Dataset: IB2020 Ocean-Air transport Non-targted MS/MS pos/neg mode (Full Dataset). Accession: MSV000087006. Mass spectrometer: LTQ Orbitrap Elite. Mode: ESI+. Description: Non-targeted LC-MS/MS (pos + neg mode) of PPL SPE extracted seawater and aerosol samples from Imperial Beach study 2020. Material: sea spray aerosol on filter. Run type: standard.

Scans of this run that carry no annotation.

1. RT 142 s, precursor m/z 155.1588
- 155.159(100)
- 137.060(1)
- 131.974(3)
- 121.098(75)
- 113.963(2)
- 109.064(3)
- 93.066(1)
- 92.060(29)
- 91.054(17)
- 73.076(2)

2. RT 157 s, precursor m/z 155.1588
- 155.159(100)
- 137.060(1)
- 131.974(2)
- 121.098(72)
- 113.963(1)
- 109.064(2)
- 93.066(1)
- 92.060(28)
- 91.054(16)

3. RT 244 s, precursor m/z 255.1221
- 255.120(78)
- 237.111(37)
- 219.101(85)
- 209.117(58)
- 201.091(53)
- 191.106(100)
- 177.091(34)
- 167.106(57)
- 139.111(32)
- 111.044(63)

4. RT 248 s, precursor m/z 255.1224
- 255.120(100)
- 237.110(21)
- 219.101(31)
- 209.116(24)
- 201.090(17)
- 195.101(21)
- 191.107(31)
- 167.106(51)
- 123.041(23)
- 111.044(66)

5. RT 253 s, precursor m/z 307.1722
- 307.173(65)
- 289.137(14)
- 279.152(62)
- 265.101(67)
- 264.097(18)
- 262.126(81)
- 261.142(23)
- 247.090(13)
- 218.136(13)
- 185.136(100)

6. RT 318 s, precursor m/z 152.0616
- 152.062(100)
- 150.047(1)
- 146.068(1)
- 145.065(2)
- 127.055(1)
- 103.054(1)

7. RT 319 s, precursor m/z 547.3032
- 361.182(22)
- 347.167(100)
- 341.156(33)
- 339.176(24)
- 325.162(20)
- 267.120(31)
- 255.120(52)
- 209.078(29)
- 181.083(25)
- 123.041(23)

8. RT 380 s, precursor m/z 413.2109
- 413.211(100)
- 381.184(8)
- 283.114(11)
- 223.094(32)
- 209.078(23)
- 207.098(5)
- 181.083(7)
- 137.057(8)
- 123.041(20)
- 121.062(6)

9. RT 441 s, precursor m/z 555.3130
- 555.316(48)
- 495.292(100)
- 407.276(59)
- 383.203(67)
- 351.214(53)
- 325.161(53)
- 293.173(53)
- 267.120(31)
- 181.083(37)
- 123.041(42)

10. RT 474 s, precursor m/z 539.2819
- 539.287(63)
- 351.176(72)
- 295.150(59)
- 293.170(58)
- 293.138(51)
- 251.124(49)
- 237.110(46)
- 235.130(67)
- 181.083(65)
- 123.041(100)

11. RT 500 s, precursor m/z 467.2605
- 335.181(43)
- 293.171(36)
- 237.109(41)
- 235.130(100)
- 195.099(37)
- 193.082(42)
- 181.083(46)
- 177.088(46)
- 137.057(34)
- 123.041(90)

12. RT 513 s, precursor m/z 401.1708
- 345.108(100)
- 327.099(17)
- 289.045(19)
- 271.036(5)
- 231.078(9)
- 227.047(6)
- 225.245(5)
- 208.191(4)
- 175.015(7)
- 93.052(4)

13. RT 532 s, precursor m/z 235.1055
- 235.106(100)
- 152.042(3)
- 151.039(57)
- 111.053(22)

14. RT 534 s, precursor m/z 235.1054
- 235.106(100)
- 152.042(1)
- 151.039(47)
- 111.053(19)

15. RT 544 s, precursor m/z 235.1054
- 235.106(100)
- 151.039(47)
- 111.053(17)

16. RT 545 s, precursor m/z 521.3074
- 521.307(100)
- 461.288(40)
- 349.198(27)
- 291.157(19)
- 277.176(22)
- 277.139(28)
- 251.123(22)
- 235.130(21)
- 193.083(23)
- 123.041(38)

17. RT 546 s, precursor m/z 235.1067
- 235.105(100)
- 217.195(1)
- 177.089(1)
- 151.038(45)
- 111.053(17)

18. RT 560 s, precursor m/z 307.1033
- 307.104(85)
- 279.072(2)
- 181.133(3)
- 171.075(100)
- 170.083(9)
- 169.079(16)
- 155.108(5)
- 154.105(5)
- 153.102(59)
- 116.957(6)

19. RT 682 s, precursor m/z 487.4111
- 487.412(100)
- 487.358(13)

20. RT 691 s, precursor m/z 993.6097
- 993.609(100)
- 881.470(4)
- 681.381(13)
- 536.324(4)
- 535.324(20)
- 482.277(4)
- 481.276(19)
- 401.216(4)
- 313.236(10)
- 201.111(4)

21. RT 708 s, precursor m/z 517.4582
- 517.457(100)
- 459.416(37)
- 265.062(1)
- 123.041(1)
- 109.101(1)

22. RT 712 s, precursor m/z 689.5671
- 629.544(29)
- 589.507(13)
- 575.502(17)
- 571.507(19)
- 531.473(100)
- 517.457(80)
- 459.417(49)
- 195.099(26)
- 181.083(51)
- 123.041(30)

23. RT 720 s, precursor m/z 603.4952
- 603.500(100)
- 585.493(13)
- 545.446(19)
- 543.475(25)
- 541.490(12)
- 501.426(67)
- 487.409(28)
- 401.335(14)
- 317.242(8)
- 275.196(12)

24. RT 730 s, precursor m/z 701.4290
- 701.420(100)
- 683.558(26)
- 671.838(16)
- 643.517(35)
- 641.526(40)
- 639.551(24)
- 613.549(57)
- 587.493(26)
- 123.116(22)
- 109.959(15)

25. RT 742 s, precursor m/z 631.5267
- 613.539(29)
- 571.504(100)
- 557.488(91)
- 529.457(55)
- 515.441(29)
- 473.432(46)
- 459.414(31)
- 181.083(31)
- 137.057(38)
- 123.041(57)

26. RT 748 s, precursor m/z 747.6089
- 687.574(8)
- 573.520(100)
- 559.504(86)
- 501.464(63)
- 235.129(8)
- 211.092(16)
- 197.077(39)
- 181.082(13)
- 137.057(20)
- 123.041(36)

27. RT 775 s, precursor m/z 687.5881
- 687.587(100)
- 669.572(5)
- 639.505(5)
- 629.547(17)
- 625.589(5)
- 619.458(9)
- 599.571(35)
- 554.543(5)
- 543.505(12)
- 387.137(5)

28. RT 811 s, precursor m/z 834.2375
- 359.026(43)
- 357.066(56)
- 356.070(40)
- 355.068(75)
- 301.059(47)
- 300.060(32)
- 299.061(100)
- 239.094(76)
- 225.042(28)
- 167.055(46)

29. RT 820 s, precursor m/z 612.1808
- 357.067(100)
- 356.069(35)
- 355.069(60)
- 301.059(36)
- 299.061(43)
- 285.009(20)
- 241.091(21)
- 239.094(53)
- 167.055(29)
- 91.057(37)

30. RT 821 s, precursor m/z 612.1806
- 357.066(100)
- 356.069(35)
- 355.068(60)
- 301.058(32)
- 299.060(39)
- 285.008(19)
- 241.091(24)
- 239.094(51)
- 167.055(29)
- 91.057(42)

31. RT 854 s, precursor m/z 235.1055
- 235.106(100)
- 226.893(3)
- 217.123(2)
- 211.927(2)
- 193.122(1)
- 175.111(1)
- 151.039(49)
- 131.974(2)
- 113.060(1)
- 111.053(17)

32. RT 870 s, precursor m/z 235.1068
- 235.106(100)
- 226.892(1)
- 217.156(1)
- 217.120(1)
- 217.085(1)
- 211.925(1)
- 175.110(1)
- 151.039(47)
- 131.973(1)
- 111.053(17)

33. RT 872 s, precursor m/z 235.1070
- 235.106(100)
- 217.121(2)
- 217.085(1)
- 211.926(1)
- 193.121(1)
- 179.105(1)
- 175.111(1)
- 151.038(45)
- 111.053(17)
- 93.053(1)

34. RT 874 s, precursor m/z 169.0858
- 169.087(100)
- 151.075(24)
- 141.090(10)
- 141.053(10)
- 127.075(21)
- 123.080(54)
- 111.043(17)
- 109.064(61)
- 95.085(7)
- 81.069(10)

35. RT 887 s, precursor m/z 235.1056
- 235.106(100)
- 217.122(1)
- 211.927(1)
- 193.121(1)
- 189.127(1)
- 189.091(1)
- 175.111(1)
- 175.074(1)
- 151.038(48)
- 111.053(19)

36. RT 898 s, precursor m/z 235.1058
- 235.106(100)
- 217.158(1)
- 217.121(1)
- 217.084(1)
- 189.124(1)
- 175.110(1)
- 165.090(1)
- 151.039(47)
- 123.079(1)
- 111.053(17)

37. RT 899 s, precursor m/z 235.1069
- 235.106(100)
- 217.121(1)
- 217.085(1)
- 211.926(1)
- 193.120(1)
- 175.110(1)
- 151.038(49)
- 116.112(1)
- 111.053(17)
- 91.981(1)

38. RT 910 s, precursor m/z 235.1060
- 235.106(100)
- 217.122(1)
- 217.084(1)
- 179.107(1)
- 177.126(1)
- 151.039(49)
- 150.018(1)
- 123.080(1)
- 111.053(16)
- 91.005(1)
